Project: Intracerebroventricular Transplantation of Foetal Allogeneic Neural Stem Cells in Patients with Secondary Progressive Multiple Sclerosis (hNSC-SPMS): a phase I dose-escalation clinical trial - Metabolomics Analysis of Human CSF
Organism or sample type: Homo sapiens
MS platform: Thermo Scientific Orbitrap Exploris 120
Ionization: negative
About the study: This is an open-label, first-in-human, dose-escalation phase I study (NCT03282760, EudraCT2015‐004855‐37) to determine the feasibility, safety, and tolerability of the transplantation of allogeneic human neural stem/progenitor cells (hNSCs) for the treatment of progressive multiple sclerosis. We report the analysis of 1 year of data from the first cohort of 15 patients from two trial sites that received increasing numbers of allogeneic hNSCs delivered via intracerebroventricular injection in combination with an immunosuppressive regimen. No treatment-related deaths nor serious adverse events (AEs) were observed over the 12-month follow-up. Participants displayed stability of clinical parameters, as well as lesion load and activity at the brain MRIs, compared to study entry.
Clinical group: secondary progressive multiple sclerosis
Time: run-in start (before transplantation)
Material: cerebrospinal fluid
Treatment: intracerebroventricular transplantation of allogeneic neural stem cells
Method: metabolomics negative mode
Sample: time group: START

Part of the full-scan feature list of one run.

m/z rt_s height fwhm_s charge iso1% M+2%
806.1348 218 5.5e5 3 1 76 54
217.8539 218 2.7e5 8 - - -
861.0739 218 2.4e5 2 1 80 58
392.3094 218 1.2e5 3 - - -
653.4590 218 7.5e4 2 - - -
225.7959 218 7.0e4 2 - - -
678.5524 218 6.6e4 2 - - -
159.9393 219 8.6e5 4 - - -
158.8709 219 3.3e5 8 - - -
256.8463 219 1.5e5 7 - - -
253.2172 219 1.2e5 2 - - -
371.1381 219 1.1e5 1 - - -
523.0800 219 9.4e4 2 - - -
100.9264 219 7.9e4 2 - - -
903.5254 219 7.4e4 2 - - -
836.1323 219 7.4e4 2 - - -
155.8657 219 6.5e4 7 - - -
142.0203 219 6.5e4 2 - - -
125.8991 219 5.1e5 6 - - -
92.0215 219 2.3e5 2 - - -
351.2029 219 1.7e5 3 - - -
256.2364 219 1.6e5 2 - - -
157.1234 219 1.2e5 2 - - -
535.4021 219 1.1e5 2 - - -
163.0616 219 9.6e4 1 - - -
121.0296 219 7.6e4 2 - - -
158.9118 219 6.9e4 9 - - -
114.9362 219 4.9e5 10 - - -
731.0663 219 2.1e5 2 - - -
147.9466 219 1.3e5 2 - - -
873.1063 219 1.3e5 2 - - -
160.8687 219 1.2e5 2 - - -
281.2487 219 1.2e5 1 - - -
103.0401 219 9.6e4 2 - - -
171.1025 219 8.2e4 4 - - -
803.1047 219 3.6e5 2 - - -
732.1173 219 3.5e5 2 - - -
805.1048 219 2.8e5 2 - - -
168.0371 219 2.8e5 1 - - -
94.9808 219 1.2e5 18 - - -
819.5949 219 1.1e5 2 - - -
306.2011 219 1.0e5 2 - - -
857.0927 220 5.3e5 2 1 61 96
761.1494 220 4.9e5 2 - - -
732.0665 220 1.8e5 2 - - -
198.9316 220 9.7e4 2 - - -
879.0854 220 1.3e6 2 1 76 74
824.1454 220 1.0e6 2 1 61 60
511.3586 220 6.0e5 5 - - -
821.1163 220 5.1e5 2 1 72 61
762.1501 220 4.3e5 2 1 64 -
731.1212 220 3.7e5 2 - - -
733.1173 220 3.3e5 1 - - -
316.0793 220 3.2e5 4 - - -
753.1025 220 2.8e5 2 - - -
523.1344 220 2.7e5 2 - - -
375.2753 220 2.7e5 2 - - -
581.0499 220 2.6e5 1 - - -
599.0604 220 2.4e5 2 - - -
581.1042 220 1.7e5 5 - - -
92.0216 220 4.7e5 4 - - -
227.0588 220 3.3e5 3 - - -
242.0631 220 3.0e5 3 - - -
92.0254 220 2.9e5 5 - - -
173.0251 220 2.5e5 4 - - -
447.0818 220 1.1e5 2 - - -
103.0037 220 1.1e5 3 - - -
298.0464 221 1.1e6 5 - - -
316.0741 221 8.3e5 3 - - -
167.0451 221 6.8e5 4 - - -
521.0828 221 6.0e5 3 - - -
953.1228 221 1.8e5 4 - - -
445.2389 221 1.4e5 2 - - -
373.0452 221 7.4e5 8 - - -
317.0723 221 4.5e5 3 - - -
74.9900 221 2.6e5 4 - - -
453.2711 221 1.7e5 4 - - -
201.9574 221 1.6e5 4 - - -
902.5223 221 1.6e5 3 - - -
588.3413 221 1.2e5 1 - - -
509.3619 221 1.5e6 6 1 42 -
275.0544 221 1.2e6 4 - - -
467.2866 221 8.3e5 4 1 19 -
243.0533 221 7.5e5 4 - - -
447.0640 221 4.9e5 4 - - -
277.0513 221 4.2e5 4 - - -
161.0456 221 3.3e5 4 - - -
465.1099 221 2.8e5 4 - - -
285.0652 221 2.7e5 2 - - -
221.0667 221 1.9e5 3 - - -
82.9541 221 1.9e5 7 - - -
465.3073 221 1.5e5 2 - - -
136.8917 221 1.3e6 3 - - -
299.0988 221 8.6e5 6 - - -
800.1967 221 8.2e5 1 1 53 49
74.9908 221 6.0e5 4 - - -
226.0616 221 5.5e5 2 - - -
135.8948 221 4.6e5 3 - - -
321.0628 221 4.2e5 4 - - -
443.2422 221 3.5e5 3 - - -
